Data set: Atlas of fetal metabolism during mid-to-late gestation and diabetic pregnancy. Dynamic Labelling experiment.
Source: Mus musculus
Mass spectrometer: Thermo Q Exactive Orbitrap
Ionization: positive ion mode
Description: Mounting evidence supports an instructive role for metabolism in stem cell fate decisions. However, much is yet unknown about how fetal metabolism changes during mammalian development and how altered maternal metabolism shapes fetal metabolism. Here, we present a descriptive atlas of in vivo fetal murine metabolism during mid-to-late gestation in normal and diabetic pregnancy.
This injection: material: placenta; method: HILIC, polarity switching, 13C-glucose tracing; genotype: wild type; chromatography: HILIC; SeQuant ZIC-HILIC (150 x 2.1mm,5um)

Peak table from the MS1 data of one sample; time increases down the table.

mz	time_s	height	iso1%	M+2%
261.144	258	1.9e4	-	-
85.027	261	7.5e4	-	-
292.035	261	2.0e4	-	-
250.079	265	6.8e4	-	-
256.096	265	5.4e4	-	-
84.081	265	4.6e4	-	-
76.076	268	6.8e4	-	-
144.092	268	5.6e4	-	-
287.196	268	3.6e4	-	-
100.112	271	8.6e4	-	-
130.086	271	7.5e4	-	-
85.025	274	3.3e4	-	-
117.922	287	9.4e4	-	-
176.091	290	8.8e4	-	-
168.946	302	4.2e4	-	-
212.033	302	4.0e4	-	-
186.112	306	7.3e4	-	-
241.154	306	7.2e4	-	-
245.185	306	3.8e4	-	-
338.341	306	3.1e4	-	-
405.199	306	3.1e4	-	-
275.159	309	7.9e4	14	-
162.112	309	6.3e4	-	-
144.982	309	4.2e4	-	-
186.076	309	4.0e4	-	-
365.206	309	3.8e4	-	-
445.164	309	2.2e4	-	-
678.288	309	2.2e4	-	-
373.977	309	2.0e4	-	-
123.080	309	1.6e4	-	-
126.102	309	1.4e4	-	-
98.097	309	1.3e4	-	-
260.052	309	1.2e4	-	-
195.122	309	9.8e3	-	-
224.058	309	9.2e3	-	-
256.058	309	7.1e3	-	-
455.165	309	6.4e3	-	-
155.042	312	8.1e4	-	-
204.086	312	8.0e4	6	-
130.086	312	5.5e4	-	-
202.042	312	3.1e4	-	-
86.097	312	2.9e4	-	-
112.108	312	2.8e4	-	-
109.076	312	2.4e4	-	-
308.006	312	2.1e4	-	-
171.090	312	1.5e4	-	-
168.065	312	1.3e4	-	-
206.044	312	1.2e4	-	-
159.065	312	1.1e4	-	-
112.119	312	1.1e4	-	-
113.060	312	1.0e4	-	-
110.060	312	8.8e3	-	-
97.065	312	7.5e3	-	-
365.964	312	6.6e3	-	-
111.044	312	6.4e3	-	-
256.103	312	5.3e3	-	-
244.092	316	8.6e4	12	10
212.086	316	4.0e4	-	-
187.057	316	3.7e4	-	-
477.161	316	2.7e4	-	-
282.048	316	2.7e4	-	-
183.043	316	2.7e4	-	-
126.022	316	2.1e4	-	-
301.110	316	2.1e4	-	-
192.074	316	1.9e4	-	-
230.138	316	1.8e4	-	-
96.081	316	1.6e4	-	-
268.014	316	1.4e4	-	-
373.137	316	1.4e4	-	-
233.042	316	1.2e4	-	-
212.111	316	1.1e4	-	-
228.123	316	1.0e4	-	-
177.075	316	9.9e3	-	-
113.048	316	8.2e3	-	-
428.155	316	7.6e3	-	-
230.247	316	6.8e3	-	-
227.007	316	6.0e3	-	-
80.050	316	5.5e3	-	-
196.081	316	5.5e3	-	-
226.107	316	4.9e3	-	-
786.162	319	4.8e4	31	-
193.094	319	4.5e4	11	-
126.066	319	4.2e4	-	-
204.133	319	3.1e4	-	-
180.102	319	1.8e4	-	-
107.071	319	1.4e4	-	-
258.108	319	1.3e4	-	-
500.295	319	1.2e4	-	-
132.065	319	1.1e4	-	-
272.079	319	1.1e4	-	-
112.118	319	1.1e4	-	-
289.040	319	9.6e3	-	-
360.154	319	9.4e3	-	-
220.117	319	7.1e3	-	-
455.179	319	6.8e3	-	-
273.107	319	4.3e3	-	-
203.052	323	4.5e4	-	-
146.117	323	3.1e4	-	-
245.076	323	1.6e4	-	-
209.055	323	1.4e4	-	-
808.143	323	1.1e4	-	-
107.086	323	5.7e3	-	-
113.071	323	5.6e3	-	-
190.012	326	3.7e4	-	-
163.133	326	1.4e4	-	-
260.196	326	1.1e4	-	-
173.117	326	6.7e3	-	-
161.096	326	6.1e3	-	-
226.904	326	5.9e3	-	-
147.080	326	4.8e3	-	-
121.032	329	8.4e4	-	-
188.054	329	4.9e4	-	-
257.074	329	4.5e4	-	-
95.061	329	4.3e4	-	-
84.081	329	4.1e4	-	-
196.097	329	3.5e4	-	-
200.121	329	3.2e4	-	-
290.159	329	2.4e4	-	-
86.060	329	2.3e4	-	-
313.175	329	2.2e4	-	-
279.100	329	2.2e4	-	-
186.123	329	2.0e4	-	-
136.062	329	1.6e4	-	-
127.112	329	1.3e4	-	-
81.017	329	9.9e3	-	-
273.047	329	7.9e3	-	-
166.107	329	7.5e3	-	-
218.102	329	7.2e3	-	-
125.082	329	6.5e3	-	-
335.196	329	6.4e3	-	-
111.092	329	6.3e3	-	-
144.138	329	5.9e3	-	-
103.051	329	5.8e3	-	-
206.089	329	4.3e3	-	-
186.185	329	3.8e3	-	-
148.034	329	3.8e3	-	-
234.133	333	6.1e4	12	-
262.090	333	5.4e4	-	-
189.073	333	3.9e4	-	-
118.093	333	2.6e4	-	-
288.202	333	2.2e4	-	-
350.100	333	2.1e4	-	-
193.133	333	1.9e4	-	-
134.117	333	1.8e4	-	-
198.123	333	1.7e4	-	-
145.105	333	1.6e4	-	-
139.123	333	1.6e4	-	-
141.999	333	1.3e4	-	-
261.120	333	1.0e4	-	-
283.164	333	9.5e3	-	-
177.054	333	7.5e3	-	-
212.127	333	6.4e3	-	-
181.122	333	5.8e3	-	-
188.035	336	6.3e4	-	-
204.063	336	5.8e4	-	-
149.026	336	5.0e4	-	-
121.065	336	4.5e4	-	-
198.089	336	4.3e4	-	-
244.111	336	1.9e4	-	-
137.060	336	1.7e4	-	-
205.100	336	1.6e4	-	-
270.119	336	1.6e4	-	-
111.055	336	1.5e4	-	-
106.086	336	1.4e4	-	-
109.065	336	1.2e4	-	-
215.076	336	1.1e4	-	-
155.081	336	1.1e4	-	-
167.069	336	8.7e3	-	-
95.049	336	8.7e3	-	-
186.149	336	6.8e3	-	-
255.090	336	6.7e3	-	-
228.232	336	6.1e3	-	-
401.246	336	5.1e3	-	-
192.123	339	6.9e4	9	-
158.117	339	6.5e4	-	-
126.091	339	3.6e4	-	-
125.107	339	2.3e4	-	-
181.008	339	2.1e4	-	-
211.105	339	1.8e4	-	-
135.101	339	1.3e4	-	-
150.026	339	1.3e4	-	-
111.117	339	1.2e4	-	-
156.032	339	1.2e4	-	-
256.263	339	9.7e3	-	-
339.344	339	8.6e3	-	-
351.990	339	8.2e3	-	-
117.066	339	6.2e3	-	-
525.865	339	6.2e3	-	-
239.138	342	8.7e4	-	-
161.092	342	6.9e4	-	-
116.064	342	6.2e4	12	102
138.055	342	5.5e4	-	-
270.957	342	5.1e4	-	-
144.065	342	4.1e4	-	-
247.128	342	3.8e4	-	-
140.068	342	2.5e4	-	-
215.139	342	2.3e4	-	-
246.094	342	2.3e4	-	-
212.999	342	2.2e4	-	-
170.117	342	1.7e4	-	-
